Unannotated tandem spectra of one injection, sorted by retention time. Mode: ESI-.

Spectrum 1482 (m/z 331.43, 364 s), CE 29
strong (>30%): 313.25
medium (5-30%): 314.24 331.27

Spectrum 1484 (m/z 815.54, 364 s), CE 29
strong (>30%): 537.34 559.31
medium (5-30%): 538.40 560.34
weak (<5%): 277.20 555.46 577.31

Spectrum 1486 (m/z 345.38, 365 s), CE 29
strong (>30%): 313.27
medium (5-30%): 314.23 331.30 332.31
weak (<5%): 327.34

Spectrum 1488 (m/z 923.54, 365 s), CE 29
strong (>30%): 541.28 893.69 894.68
medium (5-30%): 468.31 483.26 526.29 597.30 613.29 614.33 615.30 891.53
weak (<5%): 469.32 482.55 484.30 497.19 537.34 554.48 555.29 582.34 598.32 923.87

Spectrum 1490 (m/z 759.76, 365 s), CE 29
strong (>30%): 627.71 628.68
weak (<5%): 741.77

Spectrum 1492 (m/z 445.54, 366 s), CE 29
strong (>30%): 313.34 415.29
medium (5-30%): 177.12 190.98 314.28 331.32 416.37 427.51 428.50
weak (<5%): 161.87 192.02 295.35 332.27 426.89

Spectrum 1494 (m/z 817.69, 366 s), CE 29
strong (>30%): 537.36 559.33 560.39
medium (5-30%): 538.38 539.40 561.32 815.61
weak (<5%): 540.45 555.54 556.61 562.32 577.44 578.46

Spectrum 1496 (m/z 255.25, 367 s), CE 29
strong (>30%): 255.22
medium (5-30%): 237.28
weak (<5%): 211.08 236.65 238.31

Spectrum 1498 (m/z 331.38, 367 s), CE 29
strong (>30%): 313.24
medium (5-30%): 314.22 331.33

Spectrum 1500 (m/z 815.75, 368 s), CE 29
strong (>30%): 537.30 559.31
medium (5-30%): 538.35 560.45
weak (<5%): 555.33 577.31

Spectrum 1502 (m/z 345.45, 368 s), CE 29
strong (>30%): 313.23 331.25
medium (5-30%): 314.26 332.30

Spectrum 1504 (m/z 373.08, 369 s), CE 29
strong (>30%): 341.45 359.38
medium (5-30%): 340.80 342.47 355.27 360.53 373.35
weak (<5%): 255.52 331.15 345.44 353.36 354.24 356.30

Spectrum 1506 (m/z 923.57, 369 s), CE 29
strong (>30%): 541.29 893.60 894.60
medium (5-30%): 468.34 483.36 484.37 597.42 613.19 614.30 615.33 891.53
weak (<5%): 469.46 482.58 526.35 537.28 554.47 555.37 582.28 598.40 890.92

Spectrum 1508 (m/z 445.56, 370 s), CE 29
strong (>30%): 313.23 415.44
medium (5-30%): 162.05 176.92 191.02 295.20 314.29 331.34 416.45 427.40
weak (<5%): 192.14 332.42 428.47

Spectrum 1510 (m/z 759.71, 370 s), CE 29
strong (>30%): 627.65 628.65
weak (<5%): 741.79

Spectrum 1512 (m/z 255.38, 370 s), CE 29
strong (>30%): 255.23
medium (5-30%): 237.13 238.29
weak (<5%): 162.97 169.99 181.07 192.93 194.86 209.14 210.21 211.11 212.12 236.26

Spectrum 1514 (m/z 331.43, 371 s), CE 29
strong (>30%): 313.32
medium (5-30%): 314.22 331.37

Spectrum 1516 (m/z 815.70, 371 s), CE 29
strong (>30%): 537.41 559.42
medium (5-30%): 538.53 560.43
weak (<5%): 410.36 555.30 577.58 578.50 653.32 754.18 779.20 779.89

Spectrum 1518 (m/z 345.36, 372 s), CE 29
strong (>30%): 313.35
medium (5-30%): 314.36 331.28 332.34
weak (<5%): 327.20

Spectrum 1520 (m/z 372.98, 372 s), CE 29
strong (>30%): 341.34 359.25
medium (5-30%): 255.35 342.38 355.22 360.44
weak (<5%): 257.60 328.93 331.23 353.53 354.35 356.29

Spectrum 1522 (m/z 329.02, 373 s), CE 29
strong (>30%): 311.24
medium (5-30%): 255.30 310.07 312.19 329.30
weak (<5%): 170.94 185.78 201.10 208.95 230.27 263.36 284.76 285.43 286.27 293.36 294.23 295.23 297.31 298.38 299.75 300.36 313.16

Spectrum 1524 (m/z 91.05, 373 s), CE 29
strong (>30%): 90.92
weak (<5%): 58.81 70.90 88.89

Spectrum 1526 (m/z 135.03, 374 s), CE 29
strong (>30%): 90.70
medium (5-30%): 134.96
weak (<5%): 88.61 116.86

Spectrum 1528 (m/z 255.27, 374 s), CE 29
strong (>30%): 255.09
medium (5-30%): 237.03
weak (<5%): 172.02 238.21

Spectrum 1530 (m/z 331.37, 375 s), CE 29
strong (>30%): 313.26
medium (5-30%): 314.22 331.27

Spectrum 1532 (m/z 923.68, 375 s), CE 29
strong (>30%): 541.22 893.54 894.58
medium (5-30%): 468.30 483.25 484.47 597.37 613.29 614.32 615.24 891.64
weak (<5%): 469.35 526.25 537.34 554.42 555.39 582.38 583.45 598.32 890.99

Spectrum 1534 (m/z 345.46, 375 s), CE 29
strong (>30%): 313.31 331.30
medium (5-30%): 314.27 332.32
weak (<5%): 327.45

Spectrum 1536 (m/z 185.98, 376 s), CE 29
strong (>30%): 123.82 146.86 147.88 165.82 166.82 167.89
medium (5-30%): 89.91 90.86 91.76 92.88 115.93 116.96 121.82 122.77 124.95 134.93 136.01 140.88 145.90 148.90 154.93 165.18

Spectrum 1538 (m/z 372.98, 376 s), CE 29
strong (>30%): 341.29 355.37 359.32
medium (5-30%): 135.62 185.01 296.40 308.18 310.78 328.88 333.00 342.38 373.32
weak (<5%): 149.07 222.97 268.46 276.09 293.35 297.08 298.25 330.37 331.65 358.39

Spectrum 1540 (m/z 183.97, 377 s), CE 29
strong (>30%): 88.90 145.90 164.89 165.98
medium (5-30%): 89.81 90.86 91.94 92.69 114.88 119.76 120.68 123.78 131.82 132.95 139.02 140.00 140.90 144.94 146.87 152.83 154.04 164.16

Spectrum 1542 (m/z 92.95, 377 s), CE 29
strong (>30%): 92.76
medium (5-30%): 91.90

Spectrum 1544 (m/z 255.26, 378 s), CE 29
strong (>30%): 255.22
medium (5-30%): 237.03
weak (<5%): 88.01 114.00 123.97 140.16 193.54 197.23 209.89 211.14 217.96 222.27 223.16 226.87 228.20 235.84 238.10

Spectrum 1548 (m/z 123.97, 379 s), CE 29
strong (>30%): 61.76 79.50 104.87 123.82
medium (5-30%): 59.75 90.85 91.74 92.90 103.85 105.95

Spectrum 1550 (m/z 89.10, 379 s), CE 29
strong (>30%): 88.71
medium (5-30%): 87.75

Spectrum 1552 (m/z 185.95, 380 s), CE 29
strong (>30%): 123.89 146.90 147.92 166.04 166.95 168.07
medium (5-30%): 89.77 90.65 91.85 92.76 115.85 116.91 121.11 121.88 122.96 124.86 133.79 134.82 140.96 146.03 148.96 154.87

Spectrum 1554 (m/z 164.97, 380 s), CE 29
strong (>30%): 120.83 132.88 135.90 136.78 148.82 164.97
medium (5-30%): 58.92 73.72 74.83 75.79 86.69 92.82 99.82 100.83 101.96 102.91 117.79 118.92 133.78 135.03 145.83 146.95

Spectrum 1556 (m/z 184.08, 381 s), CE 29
strong (>30%): 88.92 146.01 146.92 165.03 166.03
medium (5-30%): 68.81 89.82 90.74 91.85 114.81 115.91 120.03 120.89 123.08 131.81 132.72 133.88 138.97 139.90 140.93 153.90 170.71

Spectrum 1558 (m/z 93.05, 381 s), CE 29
strong (>30%): 60.75
weak (<5%): 61.93

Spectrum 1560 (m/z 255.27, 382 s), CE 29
strong (>30%): 237.05 255.26
medium (5-30%): 211.08 223.07 247.88
weak (<5%): 115.04 128.82 142.10 148.10 178.97 181.33 182.11 193.04 195.86 200.08 210.25 212.12 219.04 228.18 235.70 238.16 239.23

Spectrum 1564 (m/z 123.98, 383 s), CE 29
strong (>30%): 61.76 79.53 104.86 123.89
medium (5-30%): 59.79 90.75 91.75 92.89 103.93 105.92

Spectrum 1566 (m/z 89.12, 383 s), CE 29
strong (>30%): 88.77
medium (5-30%): 87.94

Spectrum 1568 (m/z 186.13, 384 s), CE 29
strong (>30%): 123.86 124.93 146.82 147.89 165.88 166.90 167.97
medium (5-30%): 90.02 90.85 91.85 92.92 116.01 116.94 121.95 134.94 135.94 140.31 140.98 145.64 148.92 154.93 168.89

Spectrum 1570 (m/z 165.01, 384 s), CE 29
strong (>30%): 101.82 120.87 132.98 136.83 148.81 165.03
medium (5-30%): 60.77 73.87 74.82 75.86 84.83 86.82 92.93 99.98 100.94 102.80 104.90 119.08 131.72 133.97 135.96 146.85

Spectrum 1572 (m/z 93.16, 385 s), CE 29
strong (>30%): 92.81
weak (<5%): 72.89

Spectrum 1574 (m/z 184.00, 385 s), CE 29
strong (>30%): 88.81 165.15 165.97
medium (5-30%): 89.85 90.85 115.91 119.86 120.81 122.92 123.95 132.87 133.80 139.02 139.90 140.99 145.91 146.90 148.05 153.01 154.80 163.85 170.80

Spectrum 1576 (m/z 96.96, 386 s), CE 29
strong (>30%): 96.90
weak (<5%): 52.65

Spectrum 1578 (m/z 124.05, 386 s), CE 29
strong (>30%): 61.73 79.66 104.82 123.79
medium (5-30%): 59.77 91.88 92.82 103.72 105.97
weak (<5%): 78.38 90.91

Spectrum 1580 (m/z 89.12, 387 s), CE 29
strong (>30%): 88.74
medium (5-30%): 87.92

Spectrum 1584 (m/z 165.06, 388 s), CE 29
strong (>30%): 101.83 120.86 132.92 136.01 136.84 148.78
medium (5-30%): 59.69 73.74 74.80 75.84 86.84 92.16 92.98 100.90 102.84 118.91 131.92 133.94 137.97 145.80 146.91 164.90

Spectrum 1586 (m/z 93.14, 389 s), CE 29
strong (>30%): 92.77
weak (<5%): 60.88

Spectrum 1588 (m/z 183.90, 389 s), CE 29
strong (>30%): 88.85 91.93 120.94 122.90 132.89 138.85 139.88 145.91 147.04 164.72 165.87
medium (5-30%): 68.79 88.15 110.59 115.81 119.77 123.87 131.87 140.90 144.92 153.11 155.00

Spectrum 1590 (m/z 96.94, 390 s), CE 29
strong (>30%): 96.67
weak (<5%): 52.73

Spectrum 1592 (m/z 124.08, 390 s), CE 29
strong (>30%): 61.72 79.71 104.91 123.86
medium (5-30%): 59.65 79.01 91.74 92.92 103.81 105.92
weak (<5%): 78.04 90.69

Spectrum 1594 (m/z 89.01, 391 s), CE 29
strong (>30%): 88.83
medium (5-30%): 87.90

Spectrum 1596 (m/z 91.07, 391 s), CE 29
strong (>30%): 90.68
weak (<5%): 60.90 61.94 76.89

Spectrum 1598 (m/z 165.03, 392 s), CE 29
strong (>30%): 101.86 120.93 132.95 136.05 136.93 148.78
medium (5-30%): 59.65 73.80 74.76 86.90 92.90 100.79 102.77 118.90 119.93 132.03 133.97 135.12 137.87 146.91 149.95 164.81

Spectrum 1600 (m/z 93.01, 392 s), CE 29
strong (>30%): 92.72
weak (<5%): 73.88

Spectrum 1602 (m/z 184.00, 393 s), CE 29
strong (>30%): 88.78 140.90 165.00 166.00
medium (5-30%): 90.90 91.98 115.91 120.86 121.94 122.86 131.91 133.01 139.03 139.93 145.96 146.99 148.06 153.86 154.83 156.01 163.99 167.07

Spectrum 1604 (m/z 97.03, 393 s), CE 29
strong (>30%): 96.71
weak (<5%): 52.78

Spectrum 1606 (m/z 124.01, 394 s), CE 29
strong (>30%): 61.59 79.61 123.86
medium (5-30%): 78.55 103.80 104.86
weak (<5%): 59.80 90.83 91.84 92.78 102.89 105.94 106.84

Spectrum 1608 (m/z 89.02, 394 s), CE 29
strong (>30%): 88.72
medium (5-30%): 87.70

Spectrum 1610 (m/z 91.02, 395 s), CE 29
strong (>30%): 90.79
weak (<5%): 59.96 71.93 88.87

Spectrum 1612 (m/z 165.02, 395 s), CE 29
strong (>30%): 73.90 74.77 101.89 120.85 133.04 136.07 136.82 148.83 165.07
medium (5-30%): 59.71 72.79 86.92 92.93 100.86 102.81 117.03 118.87 131.74 133.96 135.14 145.77 146.98

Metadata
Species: Nicotiana tabacum
Run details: strain: White Burley; material: leaf; method: LC-MS negative ion mode, Thermo LTQ
Dataset: M-CMV infected Nicotiana tabacum
